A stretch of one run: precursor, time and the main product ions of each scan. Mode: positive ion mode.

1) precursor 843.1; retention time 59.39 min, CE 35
[533.9,211] [706.0,125] [783.1,999] [812.1,484]

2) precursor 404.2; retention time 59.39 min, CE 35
[183.1,70] [324.6,64] [331.2,50] [337.2,310] [341.0,302] [344.6,202] [349.6,86] [351.0,182] [355.2,999] [369.0,757] [369.6,102] [372.5,55] [387.3,80] [389.8,72]

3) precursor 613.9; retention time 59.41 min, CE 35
[254.9,171] [323.4,255] [484.2,520] [515.5,999] [553.6,289] [578.1,370] [595.9,727]

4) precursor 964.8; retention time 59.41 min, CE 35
[256.0,926] [477.1,999] [635.7,576] [964.6,412]

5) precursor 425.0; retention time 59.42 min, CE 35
[263.4,642] [265.6,225] [267.3,210] [277.3,383] [280.3,397] [294.2,347] [365.2,999] [378.9,336] [379.5,809] [393.3,271] [394.8,240] [406.0,749] [406.8,401] [407.6,967]

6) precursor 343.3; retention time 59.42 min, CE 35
[142.8,24] [175.2,47] [182.8,23] [209.2,21] [237.3,40] [263.9,55] [285.0,23] [302.0,26] [307.2,72] [319.0,52] [325.3,999]

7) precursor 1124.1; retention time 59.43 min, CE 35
[980.0,700] [1111.5,999] [1124.3,368]

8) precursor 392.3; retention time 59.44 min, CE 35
[110.7,536] [127.0,130] [148.9,798] [150.1,113] [203.0,268] [247.1,95] [268.8,105] [279.9,257] [305.1,112] [325.6,97] [327.4,100] [361.4,281] [374.2,999] [375.1,257]

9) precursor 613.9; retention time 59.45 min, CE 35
[251.3,280] [524.0,999] [595.1,275]

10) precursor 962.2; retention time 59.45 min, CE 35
[420.1,94] [508.3,205] [515.9,292] [679.2,442] [732.5,288] [762.8,300] [783.0,999] [898.0,209] [941.5,730] [943.9,344] [949.0,403] [962.4,378]

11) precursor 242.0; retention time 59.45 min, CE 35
[200.8,999] [205.2,37] [206.1,25] [213.7,25] [223.0,56] [224.1,161]

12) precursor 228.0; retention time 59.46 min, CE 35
[186.9,999] [207.3,24]

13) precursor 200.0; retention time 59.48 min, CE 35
[158.9,999] [176.9,21] [183.0,56]

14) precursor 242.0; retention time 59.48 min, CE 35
[131.4,45] [179.1,34] [184.0,30] [186.3,31] [195.0,37] [195.8,61] [200.8,999] [206.2,21] [213.9,63] [218.0,35] [221.5,79] [223.9,263] [225.1,54]

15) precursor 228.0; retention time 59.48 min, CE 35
[182.1,21] [186.9,999] [205.0,30] [209.2,21] [210.1,45] [219.0,23]

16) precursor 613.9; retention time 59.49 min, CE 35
[323.2,306] [337.4,314] [359.1,70] [414.4,209] [425.4,351] [540.4,347] [567.8,304] [577.2,257] [595.8,999]

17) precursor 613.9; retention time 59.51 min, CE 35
[377.4,205] [378.9,126] [411.2,265] [511.0,79] [543.9,86] [556.4,93] [572.8,159] [575.1,209] [576.8,161] [578.2,217] [590.1,161] [591.8,627] [595.5,939] [596.6,999]

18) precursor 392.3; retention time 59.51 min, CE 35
[149.1,999] [150.0,359] [167.8,326] [209.1,313] [278.9,605] [280.0,773] [280.8,236] [325.4,523] [351.4,236] [356.9,848] [361.1,286] [362.5,311] [374.3,561] [375.0,649]

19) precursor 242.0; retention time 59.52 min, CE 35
[127.0,23] [154.1,27] [159.2,28] [169.0,26] [183.1,23] [200.9,999] [213.9,31] [217.8,32] [222.9,73] [224.2,164]

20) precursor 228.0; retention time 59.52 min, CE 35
[168.8,25] [187.0,999] [199.4,37] [210.2,54]

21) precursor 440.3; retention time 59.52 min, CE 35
[140.8,113] [187.2,139] [227.4,168] [322.4,215] [343.1,111] [387.0,320] [404.3,999] [404.9,285] [408.6,151] [422.6,205]

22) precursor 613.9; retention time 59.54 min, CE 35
[379.0,455] [403.1,130] [457.8,308] [509.3,368] [548.8,189] [566.8,205] [570.1,91] [575.1,581] [578.6,249] [581.1,170] [595.4,999] [596.4,927] [597.1,138]

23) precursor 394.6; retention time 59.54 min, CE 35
[132.1,74] [169.1,73] [251.4,112] [264.3,173] [276.3,76] [281.4,276] [307.4,77] [313.3,89] [337.3,270] [341.4,92] [349.4,108] [358.9,224] [376.1,575] [377.2,999]

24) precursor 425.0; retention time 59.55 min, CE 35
[293.0,225] [313.3,172] [317.4,248] [339.1,165] [340.6,182] [365.1,286] [367.2,135] [376.1,179] [379.1,234] [382.3,374] [389.0,157] [405.9,144] [407.1,999] [407.8,181]

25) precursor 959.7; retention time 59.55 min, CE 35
[276.0,245] [414.3,170] [572.8,216] [616.4,137] [808.9,511] [834.0,191] [899.6,107] [924.0,180] [941.0,999] [951.5,277] [959.9,324]

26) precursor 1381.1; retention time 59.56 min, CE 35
[403.4,999] [540.9,297] [981.5,369] [1185.1,260] [1349.2,215]

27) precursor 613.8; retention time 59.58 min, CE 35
[218.3,597] [397.1,246] [421.0,261] [436.4,493] [445.4,259] [468.1,260] [521.2,149] [540.3,208] [568.8,177] [577.6,141] [587.5,307] [594.8,999] [595.5,480] [596.4,299]

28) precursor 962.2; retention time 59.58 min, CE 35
[416.0,238] [638.3,145] [788.9,208] [792.7,210] [893.4,999] [895.5,598] [916.0,145]

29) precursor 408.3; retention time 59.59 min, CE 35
[131.8,175] [139.7,197] [207.7,203] [245.8,65] [286.5,88] [291.4,68] [323.4,99] [341.3,106] [354.0,77] [364.2,89] [372.2,165] [388.6,159] [390.1,337] [391.1,999]

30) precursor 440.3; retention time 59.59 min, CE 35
[184.8,359] [187.1,303] [201.0,395] [209.5,449] [246.4,259] [298.2,429] [305.4,536] [326.1,519] [384.1,437] [387.0,655] [391.3,265] [394.1,453] [409.0,411] [422.1,999]

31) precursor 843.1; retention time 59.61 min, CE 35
[825.8,999]

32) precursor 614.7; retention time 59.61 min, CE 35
[386.7,230] [445.4,204] [481.1,999] [482.2,250] [484.9,250] [518.0,212] [520.2,342] [529.1,340] [567.7,259] [571.1,462] [579.0,233] [588.9,268] [596.1,408] [597.5,714]

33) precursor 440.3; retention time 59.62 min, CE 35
[139.0,176] [167.1,104] [171.0,129] [213.3,222] [230.8,107] [311.1,116] [347.6,144] [353.6,125] [386.2,104] [399.0,176] [405.0,386] [422.1,999] [422.9,237] [424.5,312]

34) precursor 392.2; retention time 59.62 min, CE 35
[149.0,515] [167.0,999] [238.2,309] [260.7,618] [278.7,348] [279.9,867] [320.3,326] [343.2,546] [351.1,282] [356.9,494] [362.0,286] [374.1,876] [375.2,450] [381.0,260]

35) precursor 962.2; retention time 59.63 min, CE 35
[590.3,204] [855.6,999] [888.3,461] [892.2,476] [944.7,89] [946.4,176] [962.4,124]

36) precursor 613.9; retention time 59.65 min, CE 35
[448.9,144] [499.3,191] [515.2,145] [537.5,45] [562.9,220] [567.3,135] [568.9,431] [595.4,999]

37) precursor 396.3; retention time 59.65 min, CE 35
[145.1,59] [159.0,67] [163.0,56] [203.4,52] [270.1,59] [308.0,84] [322.0,73] [331.3,165] [345.1,55] [350.2,47] [355.2,114] [377.6,110] [378.2,999] [379.4,285]

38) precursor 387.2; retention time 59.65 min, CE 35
[134.7,192] [205.0,221] [297.3,274] [299.5,51] [308.5,115] [313.2,199] [341.4,79] [345.0,105] [351.4,288] [356.0,186] [367.2,85] [368.9,999] [378.5,187] [387.1,255]

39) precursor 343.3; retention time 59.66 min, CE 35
[245.3,51] [247.2,54] [257.4,67] [259.3,21] [307.9,53] [310.7,71] [325.3,999] [326.0,21]

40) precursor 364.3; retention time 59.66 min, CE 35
[131.0,183] [219.2,246] [220.2,192] [237.5,259] [251.4,185] [277.1,318] [300.7,466] [302.8,240] [314.8,202] [317.6,365] [329.0,857] [343.7,555] [346.0,766] [347.0,999]

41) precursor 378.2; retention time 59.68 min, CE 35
[144.8,172] [235.2,109] [243.2,137] [273.0,130] [288.8,329] [289.4,161] [291.3,305] [304.4,120] [311.1,196] [329.0,210] [336.9,126] [342.9,794] [360.4,722] [361.2,999]

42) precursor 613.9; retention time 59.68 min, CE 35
[213.7,595] [225.0,351] [373.1,135] [474.2,137] [514.2,336] [521.8,999] [567.2,305] [568.1,679] [578.2,160] [581.7,419] [595.2,639] [596.9,157] [603.9,147] [605.9,300]

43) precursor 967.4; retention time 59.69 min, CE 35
[483.0,343] [661.3,999] [909.2,176] [941.1,208] [955.1,352]

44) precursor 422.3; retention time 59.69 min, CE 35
[183.2,286] [231.2,266] [293.5,357] [309.3,264] [351.7,322] [355.1,696] [364.5,373] [369.3,580] [372.8,616] [373.4,427] [386.7,306] [391.2,740] [404.2,999] [405.5,270]

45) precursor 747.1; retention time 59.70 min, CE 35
[310.3,999] [605.5,305] [684.7,714] [692.6,448] [703.4,290] [705.9,427]

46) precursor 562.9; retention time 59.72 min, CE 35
[247.3,258] [282.3,117] [389.6,123] [476.1,400] [498.7,220] [519.4,999] [521.8,350] [545.8,220]

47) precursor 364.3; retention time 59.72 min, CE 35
[113.0,566] [168.8,266] [173.0,107] [176.8,184] [250.3,503] [261.9,329] [270.5,198] [301.2,204] [314.8,456] [321.4,999] [328.3,347] [346.2,238] [347.0,688] [355.6,639]

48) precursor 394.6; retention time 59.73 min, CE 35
[181.1,157] [233.1,114] [259.2,226] [302.4,444] [307.1,172] [321.4,162] [340.4,275] [345.2,188] [349.3,117] [359.2,135] [363.3,130] [376.2,690] [377.3,999] [379.1,191]

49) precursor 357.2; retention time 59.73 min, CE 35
[109.0,22] [175.4,21] [199.1,25] [245.5,45] [310.9,51] [312.1,42] [315.9,116] [321.3,84] [339.3,999] [348.3,24]

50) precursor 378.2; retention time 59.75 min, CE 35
[137.0,176] [159.0,171] [161.2,430] [163.0,140] [187.0,226] [216.9,164] [225.2,138] [253.3,235] [311.2,138] [329.2,131] [342.9,494] [357.4,408] [360.3,959] [361.2,999]

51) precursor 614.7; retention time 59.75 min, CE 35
[220.7,438] [264.2,683] [307.5,271] [338.4,437] [378.0,999] [405.0,216] [469.8,374] [509.2,163] [533.0,383] [568.3,550] [574.6,357] [579.4,255] [597.2,706]

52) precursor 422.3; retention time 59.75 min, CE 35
[155.1,631] [169.0,547] [192.7,271] [261.0,670] [274.8,559] [280.7,314] [309.2,419] [311.4,838] [340.9,408] [355.4,501] [360.4,414] [387.1,999] [390.8,752] [405.4,383]

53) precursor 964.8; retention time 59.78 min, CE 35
[499.7,284] [892.3,999]

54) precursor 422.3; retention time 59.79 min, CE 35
[200.9,400] [273.3,220] [278.3,356] [283.2,219] [287.2,221] [337.5,201] [350.2,199] [351.3,312] [359.3,313] [369.1,408] [377.1,477] [386.6,541] [391.0,650] [404.7,999]

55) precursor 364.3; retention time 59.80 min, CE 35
[122.9,141] [183.2,149] [197.0,176] [270.6,200] [285.5,192] [307.3,241] [321.8,179] [323.1,134] [329.0,484] [332.8,132] [336.8,149] [345.6,334] [346.4,999] [347.1,596]

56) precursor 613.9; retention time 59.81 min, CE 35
[565.1,999] [567.7,313] [579.1,575] [581.0,227] [585.8,674] [595.4,932] [609.3,228]

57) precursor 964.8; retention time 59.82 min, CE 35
[592.3,573] [717.9,460] [871.2,720] [941.8,999]

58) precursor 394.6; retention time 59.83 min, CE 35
[126.9,90] [193.1,38] [284.3,59] [316.2,59] [341.5,270] [349.3,61] [359.3,125] [375.9,237] [377.3,999] [378.3,255]

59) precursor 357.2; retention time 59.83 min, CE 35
[152.9,33] [201.1,37] [213.2,45] [225.3,22] [233.2,21] [250.9,26] [253.2,21] [267.3,30] [292.9,44] [315.9,59] [321.3,151] [322.6,25] [339.3,999] [344.4,52]

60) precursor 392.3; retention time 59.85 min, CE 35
[149.0,921] [150.0,999] [166.8,488] [167.8,218] [171.2,219] [260.4,226] [261.3,229] [279.0,397] [279.9,469] [343.3,159] [350.2,179] [357.2,346] [374.4,602] [375.2,567]

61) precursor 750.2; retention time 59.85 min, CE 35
[449.3,999] [640.9,516] [731.7,511] [750.3,467]

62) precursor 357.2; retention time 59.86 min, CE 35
[223.1,26] [238.8,31] [243.0,47] [263.4,37] [283.0,38] [288.2,41] [295.2,23] [297.8,23] [316.0,164] [321.2,51] [329.1,25] [334.0,32] [337.3,37] [339.3,999]

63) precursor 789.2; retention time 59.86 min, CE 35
[426.5,508] [492.7,375] [516.4,999] [603.3,246] [619.0,788] [672.0,719] [676.9,165] [715.0,786] [729.2,338] [749.7,204] [753.1,218] [772.8,190] [775.6,274] [787.7,353]

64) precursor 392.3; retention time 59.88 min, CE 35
[149.0,999] [150.1,367] [166.9,357] [168.0,179] [233.1,145] [263.4,161] [278.4,179] [279.4,306] [280.0,478] [320.1,130] [329.0,137] [342.8,260] [374.2,746] [375.0,575]

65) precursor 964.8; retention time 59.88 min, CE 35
[453.1,86] [488.7,486] [632.4,135] [640.3,236] [770.9,324] [819.3,999] [846.8,151] [877.4,200] [893.0,95] [946.1,308]

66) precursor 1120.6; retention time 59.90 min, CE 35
[431.4,999] [878.2,230]

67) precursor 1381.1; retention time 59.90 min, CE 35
[428.6,367] [1075.8,999]

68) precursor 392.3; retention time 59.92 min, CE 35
[149.0,999] [149.9,272] [166.8,214] [241.3,134] [260.6,250] [261.8,332] [279.0,338] [280.0,761] [307.2,165] [309.2,135] [343.1,396] [356.6,273] [374.4,491] [375.2,411]

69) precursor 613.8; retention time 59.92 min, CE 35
[345.7,167] [384.9,325] [491.8,399] [496.4,278] [509.4,169] [515.3,167] [539.4,162] [567.3,591] [568.2,999] [573.9,312] [596.6,276] [598.2,552] [604.1,236] [606.8,273]

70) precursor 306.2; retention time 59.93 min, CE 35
[113.0,131] [253.5,93] [257.3,105] [260.3,128] [262.8,109] [264.8,325] [270.7,999] [274.0,161] [283.1,108] [287.3,118] [287.9,383] [289.0,359] [297.0,174] [297.8,229]

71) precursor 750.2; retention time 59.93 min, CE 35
[533.5,336] [538.2,410] [615.0,522] [683.2,999] [697.0,304] [708.5,497] [710.3,638] [727.2,905] [731.6,888] [732.3,941]

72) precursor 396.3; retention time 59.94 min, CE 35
[114.8,66] [128.9,70] [185.2,73] [253.4,61] [263.3,66] [299.5,58] [308.5,120] [313.2,75] [336.4,131] [338.1,101] [355.3,105] [359.3,55] [366.2,91] [378.2,999]

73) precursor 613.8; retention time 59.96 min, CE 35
[251.2,411] [318.3,225] [530.9,364] [578.2,999] [579.2,775]

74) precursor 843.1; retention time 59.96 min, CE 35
[628.2,62] [759.4,999] [801.8,268] [807.2,258] [824.2,381] [834.1,227]

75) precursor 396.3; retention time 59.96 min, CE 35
[239.8,253] [300.3,313] [338.2,130] [360.0,454] [378.1,999] [379.4,632] [384.2,808]

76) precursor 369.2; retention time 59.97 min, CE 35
[181.2,30] [217.1,31] [221.1,26] [255.2,53] [259.1,26] [281.1,33] [293.4,32] [294.9,41] [309.6,77] [326.3,59] [327.1,115] [333.5,48] [337.2,25] [351.3,999]

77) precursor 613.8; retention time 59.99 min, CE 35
[275.3,916] [330.7,457] [384.7,406] [496.8,431] [511.5,541] [524.4,396] [536.2,961] [542.6,812] [554.5,507] [569.2,804] [572.8,613] [593.7,999] [595.2,433] [597.1,691]

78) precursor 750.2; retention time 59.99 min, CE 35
[399.5,500] [522.8,430] [589.9,520] [689.1,420] [692.7,999] [704.8,531] [735.3,243] [740.8,488]

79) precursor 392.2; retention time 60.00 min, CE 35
[149.0,968] [150.1,231] [168.0,174] [208.8,138] [261.0,417] [279.0,600] [280.0,280] [335.2,124] [342.8,152] [343.5,168] [357.0,132] [374.1,999] [375.0,535] [375.7,130]

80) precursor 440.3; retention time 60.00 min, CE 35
[217.3,901] [267.0,391] [355.2,842] [383.1,346] [386.9,194] [391.0,733] [421.8,273] [422.6,999]

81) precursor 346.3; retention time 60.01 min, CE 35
[122.9,161] [175.0,158] [195.1,252] [197.3,154] [215.0,282] [275.1,215] [283.1,161] [293.2,298] [297.1,499] [301.1,142] [310.8,788] [328.4,999] [329.2,718] [337.9,149]

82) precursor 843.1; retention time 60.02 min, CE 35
[607.2,127] [733.5,350] [736.0,284] [751.4,403] [789.4,397] [823.6,999]

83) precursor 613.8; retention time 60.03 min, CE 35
[281.3,346] [345.3,555] [353.3,263] [443.4,217] [483.3,386] [492.6,289] [508.3,999] [524.0,621] [558.7,443] [572.8,361] [577.3,704] [595.9,329] [596.8,332] [602.9,268]

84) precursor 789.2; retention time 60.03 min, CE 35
[436.8,177] [597.6,155] [603.7,842] [669.8,100] [693.7,66] [747.7,646] [761.1,999] [770.6,270] [789.5,59]

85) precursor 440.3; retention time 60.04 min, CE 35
[176.1,218] [177.0,175] [281.0,162] [288.9,161] [292.0,70] [352.0,295] [379.7,119] [383.8,210] [405.0,375] [422.4,999] [423.5,170] [431.2,270]

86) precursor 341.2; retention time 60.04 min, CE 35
[141.0,135] [153.2,149] [209.3,131] [226.5,88] [239.2,264] [263.5,53] [281.3,71] [299.1,157] [315.2,61] [323.2,999] [331.7,57]

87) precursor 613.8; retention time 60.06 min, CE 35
[467.9,192] [566.1,432] [596.0,999]

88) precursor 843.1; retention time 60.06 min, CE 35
[621.2,534] [812.5,233] [813.3,697] [824.2,999] [825.1,235] [842.7,251]

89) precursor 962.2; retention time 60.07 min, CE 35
[622.5,317] [690.6,363] [835.0,830] [866.0,975] [906.7,201] [915.4,652] [923.9,733] [926.1,999]

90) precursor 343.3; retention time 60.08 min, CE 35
[172.7,25] [237.1,33] [247.3,21] [298.2,35] [302.1,42] [307.2,60] [308.3,32] [325.3,999]

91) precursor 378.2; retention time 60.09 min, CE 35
[133.1,82] [144.8,236] [169.1,203] [225.2,91] [269.3,111] [289.0,322] [307.2,123] [314.9,100] [332.1,138] [342.5,236] [343.2,279] [360.8,999] [368.7,115] [369.3,93]

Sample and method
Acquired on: LTQ-FT (Thermo Fisher Scientific)
Run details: blank injection
Dataset: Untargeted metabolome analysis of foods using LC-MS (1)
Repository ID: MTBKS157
